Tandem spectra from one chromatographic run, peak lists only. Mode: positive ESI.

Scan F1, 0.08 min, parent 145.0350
122.0191 999
84.9598 151
121.9661 118
97.0073 82

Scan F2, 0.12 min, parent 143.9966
84.9597 999
122.0191 531
120.0234 387
102.9702 174
97.0076 117
121.9662 66
78.9972 51
120.9804 47
102.0127 40
102.9482 21

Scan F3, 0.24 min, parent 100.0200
82.0138 999
58.9981 737
77.0084 495
58.9537 176
95.0188 77
83.0142 60
59.9989 56
84.0807 49
78.0092 37
56.9652 25

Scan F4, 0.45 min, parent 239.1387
239.1363 999
58.0655 820
102.0911 743
220.0965 545
84.0808 422
136.0755 389
72.0809 389
101.0595 352
123.0550 266
150.0550 250

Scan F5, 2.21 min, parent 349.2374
349.2361 999
70.0652 166
86.0962 84
157.0976 75
283.2046 65
331.2274 59
173.1292 57
84.0808 55
327.2118 54
187.1112 51

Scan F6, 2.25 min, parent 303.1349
303.1359 999
285.1224 107
72.0810 103
86.0966 77
84.0806 76
107.8660 63
258.1498 62

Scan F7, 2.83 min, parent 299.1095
299.1100 999
86.0961 199
165.0518 56
135.1085 47

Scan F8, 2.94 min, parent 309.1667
309.1677 999
299.2634 43
84.0809 41

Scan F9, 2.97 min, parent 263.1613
263.1603 999
70.0653 312
240.0609 147
120.0805 76
192.8227 40

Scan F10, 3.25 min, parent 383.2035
383.2038 999
70.0653 101
86.0965 79
84.0808 66
147.1607 49
358.9315 47
72.0811 46

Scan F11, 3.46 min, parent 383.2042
383.2037 999
226.0454 224
236.2822 45
140.9047 35
61.0725 33
112.0011 32

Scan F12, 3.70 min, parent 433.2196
433.2193 999
84.0806 91
117.8620 87
167.1228 82
224.1642 80
184.0218 79
167.1076 75

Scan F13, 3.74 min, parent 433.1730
433.1698 999
417.4108 75
219.2387 67
121.0507 51
69.0800 48
55.9174 38

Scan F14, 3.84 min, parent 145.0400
122.0191 999
121.9660 278
97.0075 72
84.9596 60
62.9294 55
103.9560 33
104.0086 28
117.0703 25
78.9973 25

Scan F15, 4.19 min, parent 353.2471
353.2501 999
157.1010 195
335.2374 176
159.1163 103
95.0855 102
211.1482 101
93.0696 85
173.1314 82
171.1166 63
197.1337 63

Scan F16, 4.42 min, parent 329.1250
329.1253 999
289.1789 64
139.1458 54
50.9796 42

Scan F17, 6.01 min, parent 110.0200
87.0039 999
77.9987 116
96.0091 88
67.0545 86
81.0699 45
72.9373 33
90.9473 30
88.0042 27
69.0450 26

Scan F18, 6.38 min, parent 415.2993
415.3012 999
115.0367 312
273.2231 93
397.3117 85
106.0673 78

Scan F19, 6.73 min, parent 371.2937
81.0698 999
95.0854 581
109.1010 525
135.1165 510
147.1171 459
121.1010 322
149.1322 261
289.2163 255
115.0753 255
215.1791 242

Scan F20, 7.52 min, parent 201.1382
201.1380 999
70.9733 21

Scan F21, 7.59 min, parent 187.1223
187.1225 999
88.0216 203
122.9643 180
83.0857 55
86.0740 43

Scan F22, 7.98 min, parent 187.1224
187.1225 999
88.0214 139
122.9646 110
83.0857 29
102.9720 28
141.0716 24
77.0983 24
172.8515 23
145.8159 23
134.9744 21

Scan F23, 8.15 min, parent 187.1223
187.1225 999
88.0215 201
122.9647 170
145.9815 42
58.0719 19

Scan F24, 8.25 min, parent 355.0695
91.0573 999
285.0089 589
73.0469 500
355.0688 384
95.0158 246
93.0366 200
79.0211 127
331.3046 72
131.0886 70
117.0732 65

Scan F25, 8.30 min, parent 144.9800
121.9660 999
62.9294 187
103.9554 115
144.9819 39
120.9647 25

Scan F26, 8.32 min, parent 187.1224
187.1227 999
122.9644 119
88.0216 119
145.9804 44
83.0857 29
184.2302 24

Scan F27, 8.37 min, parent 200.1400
200.1432 999
117.9592 742
74.0967 395
135.9700 249
90.9765 236
76.9331 90
64.9778 70

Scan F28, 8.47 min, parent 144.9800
121.9661 999
62.9294 177
103.9555 123
144.9824 37

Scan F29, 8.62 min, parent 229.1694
229.1695 999
228.1747 161
228.2319 108
229.1457 99
229.2357 37

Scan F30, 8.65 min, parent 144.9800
121.9660 999
62.9294 199
103.9554 125
144.9818 37

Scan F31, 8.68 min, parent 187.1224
187.1225 999
88.0214 97
122.9641 69
74.0966 12
58.9725 10

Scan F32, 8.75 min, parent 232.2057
232.2057 999
174.1280 81

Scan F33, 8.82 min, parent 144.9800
121.9660 999
62.9294 229
103.9555 114
144.9816 38

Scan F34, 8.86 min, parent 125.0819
125.0819 999
84.0444 98
83.0604 96
84.0556 88
107.0601 67
116.9716 28

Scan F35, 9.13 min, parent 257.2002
257.2005 999
173.9891 103
87.9771 52
157.9729 49
56.0620 37

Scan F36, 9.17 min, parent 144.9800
121.9659 999
62.9294 192
103.9553 123
144.9819 38
120.9649 24

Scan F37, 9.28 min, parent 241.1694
241.1694 999
107.1373 40

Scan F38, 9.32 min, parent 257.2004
257.2005 999
173.9890 110
87.9767 91
185.0287 59
200.7889 54
134.8956 54
244.1959 53

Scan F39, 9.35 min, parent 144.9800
121.9660 999
62.9294 185
103.9555 137
144.9816 44

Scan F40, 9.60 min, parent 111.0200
88.0041 999
70.0655 457
70.0292 345
68.0497 329
83.0605 282
79.9669 259

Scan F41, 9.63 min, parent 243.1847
243.1855 999
129.0838 53
92.0107 53
110.1181 52
55.9355 51
52.0108 40

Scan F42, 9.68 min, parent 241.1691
241.1695 999
76.0244 59
111.0511 58
128.0041 56

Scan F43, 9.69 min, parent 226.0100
91.0540 999
132.8338 483
101.1227 478
83.0858 449
68.0190 430
70.9613 378

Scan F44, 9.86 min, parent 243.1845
243.1853 999
219.9845 60
197.8550 55
216.8393 54
70.8935 45

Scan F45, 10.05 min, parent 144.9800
121.9660 999
62.9294 187
103.9556 128
144.9821 31

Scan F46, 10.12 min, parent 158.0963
158.0964 999
117.9596 86
102.0913 58
64.9266 40
70.0886 33

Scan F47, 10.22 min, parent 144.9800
121.9660 999
62.9294 220
103.9554 137
120.9647 45

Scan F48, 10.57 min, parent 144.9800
121.9660 999
62.9294 223
103.9553 142
144.9821 49
120.9644 41

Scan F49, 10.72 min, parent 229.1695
229.1695 999
79.5143 28
126.3232 28
93.6195 28
146.3448 26
51.8422 20

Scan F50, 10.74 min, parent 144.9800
121.9659 999
62.9293 198
103.9555 133
144.9823 35
120.9649 27

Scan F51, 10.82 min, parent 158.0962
158.0963 999
90.9766 251
102.0913 60
117.9593 37
87.9858 33

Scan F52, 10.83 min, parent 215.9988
87.9770 999
173.9884 678
121.1604 166
93.9797 140

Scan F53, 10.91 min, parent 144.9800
121.9660 999
62.9294 177
103.9552 144
144.9816 39

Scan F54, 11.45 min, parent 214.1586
214.1591 999
87.9770 838
173.9887 553
162.1935 126
110.8463 122
132.9669 118

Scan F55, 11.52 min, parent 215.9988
87.9769 999
173.9884 409
117.0088 102

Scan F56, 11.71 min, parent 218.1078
218.1079 999
148.1120 85
176.1431 82

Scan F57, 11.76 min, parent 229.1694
229.1698 999
211.1256 106
148.0869 96
189.1136 24
207.7758 16
86.8835 13
51.0435 11

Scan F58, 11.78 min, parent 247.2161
124.0867 999
247.2176 315
188.1432 87
176.1436 79
204.1741 76
148.1118 37
165.1134 32
148.0866 30
230.1900 24
189.1462 22

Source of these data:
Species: Rattus
MS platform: Q Exactive
Preparation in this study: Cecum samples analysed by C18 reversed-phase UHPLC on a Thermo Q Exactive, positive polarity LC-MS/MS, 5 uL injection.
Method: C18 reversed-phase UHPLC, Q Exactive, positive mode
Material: cecum
Dataset: SEED - Rat Cecum
